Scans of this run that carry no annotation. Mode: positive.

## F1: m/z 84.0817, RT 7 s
'41.0439': 96
'42.0369': 100
'42.0422': 65
'43.0581': 33

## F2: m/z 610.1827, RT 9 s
'73.0463': 5
'221.0766': 4
'221.0882': 9
'267.0045': 26
'281.0504': 17
'355.0696': 100
'489.0678': 4

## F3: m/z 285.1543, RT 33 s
'65.9736': 6
'68.9851': 12
'83.9845': 6
'108.9621': 24
'109.9618': 65
'110.9634': 12
'111.0319': 5
'121.0503': 10
'129.0356': 3
'139.9701': 11
'139.9775': 3
'140.9728': 6
'154.9516': 3
'154.9683': 17
'182.9611': 30
'183.9649': 100
'185.9578': 13
'198.9909': 7

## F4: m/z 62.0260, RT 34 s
'40.0213': 10
'40.9895': 24
'41.0271': 2
'49.9890': 100

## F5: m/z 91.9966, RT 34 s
'40.9891': 5
'42.9879': 15
'43.0200': 33
'49.9885': 28
'50.9903': 100
'84.0150': 29

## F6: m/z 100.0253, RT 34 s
'40.9914': 100
'56.9672': 19
'58.9546': 19
'59.0541': 5
'61.0080': 3
'82.0147': 27

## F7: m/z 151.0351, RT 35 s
'66.0206': 14
'68.9836': 100
'84.9629': 2
'86.9927': 7
'96.9873': 2
'110.0096': 17
'114.9884': 11

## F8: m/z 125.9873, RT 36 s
'40.9737': 43
'55.9601': 4
'56.9678': 9
'71.9533': 37
'84.9605': 100

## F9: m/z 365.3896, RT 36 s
'84.9598': 19
'96.9280': 7
'140.9169': 34
'158.9255': 5
'170.9270': 28
'214.9176': 100
'344.8712': 8

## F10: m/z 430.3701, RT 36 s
'84.9599': 5
'140.9180': 15
'170.9257': 7
'186.9219': 18
'214.9187': 100
'254.8996': 8
'344.8716': 13
'344.8849': 10

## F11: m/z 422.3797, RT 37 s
'84.9593': 26
'96.9273': 5
'140.9148': 17
'170.9271': 12
'214.9180': 100
'280.9025': 24
'344.8765': 26
'400.8513': 9

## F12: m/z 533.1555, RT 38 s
'85.0282': 8
'97.0298': 4
'127.0383': 4
'145.0494': 6
'158.9954': 9
'161.0288': 5
'182.0341': 22
'190.0523': 7
'191.0397': 21
'200.0432': 15
'219.0171': 15
'231.0163': 6
'243.0181': 9
'261.0287': 25
'263.0569': 4
'272.0656': 41
'281.0710': 52
'321.0510': 10
'362.0977': 100
'381.0732': 34
'441.0895': 8
'533.1583': 4

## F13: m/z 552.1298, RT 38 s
'140.9895': 5
'149.9910': 14
'158.9960': 3
'164.9961': 11
'170.9989': 7
'180.0025': 38
'186.0049': 5
'200.0403': 4
'201.0100': 19
'210.0109': 13
'210.0212': 6
'240.0218': 18
'249.0268': 4
'270.0143': 3
'270.0349': 13
'270.0537': 3
'291.0400': 34
'300.0356': 5
'321.0479': 21
'381.0692': 60
'492.1107': 11
'552.1302': 100

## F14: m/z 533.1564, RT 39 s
'85.0294': 7
'98.9756': 4
'158.9967': 7
'170.9976': 5
'182.0333': 13
'182.9982': 5
'190.0547': 4
'191.0380': 20
'200.0450': 8
'219.0186': 9
'231.0190': 4
'243.0176': 6
'261.0270': 13
'263.0630': 5
'272.0646': 20
'279.0423': 5
'281.0695': 35
'321.0444': 4
'362.0975': 100
'381.0715': 23
'441.0898': 6
'533.1594': 7

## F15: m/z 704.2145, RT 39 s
'158.9938': 4
'182.0340': 7
'191.0369': 6
'200.0445': 3
'219.0160': 2
'231.0210': 2
'243.0189': 3
'272.0636': 15
'281.0699': 32
'321.0493': 2
'360.9614': 3
'362.0960': 100
'381.0693': 9
'382.0763': 2
'441.0927': 5
'533.1510': 58
'533.6534': 11

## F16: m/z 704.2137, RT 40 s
'85.0299': 2
'145.0478': 4
'182.0341': 3
'191.0383': 7
'200.0418': 3
'219.0179': 3
'261.0243': 3
'263.0597': 2
'272.0658': 12
'281.0718': 27
'321.0533': 3
'362.0964': 100
'381.0699': 8
'515.1116': 3
'533.1550': 50
'533.6542': 12

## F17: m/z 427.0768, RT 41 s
'98.9742': 53
'110.9721': 6
'112.9933': 5
'124.9901': 3
'140.9838': 15
'143.0035': 19
'144.9767': 6
'158.9961': 26
'170.9974': 36
'182.9948': 71
'201.0027': 25
'205.0033': 3
'206.0482': 6
'231.0170': 9
'243.0162': 100
'261.0259': 79
'279.0324': 9
'321.0370': 13
'321.0609': 13
'381.0415': 4
'381.0706': 58
'427.0716': 57

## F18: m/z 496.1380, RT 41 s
'85.0288': 21
'127.0389': 7
'145.0504': 14
'158.9974': 18
'170.9996': 8
'182.0353': 18
'182.9961': 33
'191.0435': 12
'201.0045': 21
'204.0206': 6
'243.0184': 14
'261.0283': 20
'272.0640': 29
'279.0324': 10
'281.0704': 51
'321.0542': 18
'325.0769': 11
'325.0942': 8
'362.0956': 100
'381.0796': 33
'457.0812': 13
'487.0988': 94

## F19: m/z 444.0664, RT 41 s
'98.9763': 59
'110.9749': 11
'124.9934': 11
'140.9850': 16
'143.0008': 8
'152.9870': 4
'158.9954': 76
'170.9952': 32
'182.9970': 56
'201.0069': 29
'203.9834': 4
'221.9910': 6
'231.0152': 4
'243.0195': 63
'261.0277': 69
'264.0025': 5
'282.0127': 30
'321.0431': 10
'321.0636': 6
'381.0565': 8
'381.0718': 33
'444.0652': 100

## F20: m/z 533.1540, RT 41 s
'145.0500': 4
'146.0228': 8
'152.0287': 7
'158.9977': 13
'170.9968': 11
'182.0334': 14
'191.0397': 25
'201.0094': 15
'213.0076': 5
'219.0191': 9
'231.0227': 11
'243.0121': 4
'261.0261': 15
'263.0544': 5
'272.0640': 26
'281.0704': 31
'321.0486': 10
'360.9646': 6
'362.0997': 100
'381.0758': 36
'440.0933': 7
'533.1464': 32

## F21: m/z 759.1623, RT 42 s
'158.9910': 2
'200.9992': 4
'243.0174': 9
'261.0263': 20
'321.0506': 5
'365.1132': 4
'381.0714': 53
'417.0464': 42
'435.0572': 2
'441.0930': 24
'552.1479': 9
'603.1473': 7
'723.0800': 9
'723.1799': 100
'759.1676': 23

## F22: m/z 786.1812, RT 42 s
'201.0093': 2
'243.0209': 9
'261.0304': 8
'282.0161': 9
'321.0489': 5
'365.0969': 2
'381.0489': 2
'381.0774': 11
'441.0824': 3
'444.0663': 100
'444.1290': 4
'723.2002': 12
'786.1856': 37

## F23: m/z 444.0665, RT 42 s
'97.0299': 2
'98.9752': 41
'110.9747': 7
'124.9906': 4
'128.9885': 3
'140.9867': 7
'142.9998': 6
'152.9868': 5
'158.9965': 40
'170.9960': 13
'173.0098': 2
'182.9961': 39
'201.0067': 26
'219.0177': 8
'243.0171': 44
'261.0289': 56
'263.9952': 4
'282.0131': 25
'321.0461': 17
'321.0680': 3
'381.0719': 28
'444.0637': 100

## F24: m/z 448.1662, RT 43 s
'60.0444': 5
'85.0294': 20
'106.0531': 100
'107.0573': 13
'145.0437': 38
'162.9892': 16
'163.0622': 8
'269.0871': 10

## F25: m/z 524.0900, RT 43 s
'98.9805': 5
'136.0750': 3
'145.0505': 15
'182.0763': 3
'182.0858': 21
'243.0125': 36
'261.0259': 25
'282.0132': 17
'321.0426': 28
'353.0902': 5
'362.0857': 5
'444.0598': 100
'444.0844': 38

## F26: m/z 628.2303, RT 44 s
'85.0272': 43
'127.0400': 12
'145.0491': 48
'163.0603': 100
'180.0891': 4
'198.0996': 19
'269.0824': 4
'286.1133': 74
'325.1140': 84
'325.1351': 14
'360.1336': 10
'360.1539': 76
'365.0999': 20

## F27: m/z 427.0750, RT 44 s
'84.9596': 5
'98.9758': 18
'110.9749': 5
'124.9917': 11
'143.0009': 7
'158.9920': 13
'163.0604': 2
'170.9992': 7
'182.9948': 74
'201.0040': 19
'205.0023': 19
'243.0152': 30
'261.0285': 67
'261.0519': 11
'321.0481': 19
'381.0749': 100
'427.0691': 62

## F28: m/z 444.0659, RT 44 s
'98.9757': 23
'110.9758': 2
'124.9912': 2
'140.9853': 7
'143.0037': 7
'152.9881': 3
'158.9972': 24
'161.9719': 2
'170.9973': 8
'182.9975': 30
'201.0056': 12
'219.0255': 4
'231.0285': 1
'243.0163': 26
'261.0297': 39
'264.0138': 3
'281.9918': 2
'282.0097': 14
'321.0481': 23
'381.0698': 27
'444.0651': 100

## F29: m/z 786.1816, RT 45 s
'145.0449': 3
'163.0608': 4
'243.0168': 3
'261.0330': 15
'282.0191': 6
'381.0657': 7
'441.0895': 7
'444.0642': 100
'723.1757': 5
'786.1882': 39

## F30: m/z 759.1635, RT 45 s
'201.0008': 3
'203.0483': 12
'243.0178': 7
'261.0233': 4
'261.0424': 17
'321.0632': 14
'365.1090': 65
'365.1361': 4
'381.0699': 49
'417.0427': 20
'417.0610': 36
'441.0898': 43
'603.1491': 12
'723.1898': 100
'723.2172': 21
'723.2438': 10

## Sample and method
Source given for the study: unidentified soil organisms
Mass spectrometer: TripleTOF 5600
Method: positive mode, TripleTOF 5600
Material: soil
Project: Nitrogen deposition soil samples
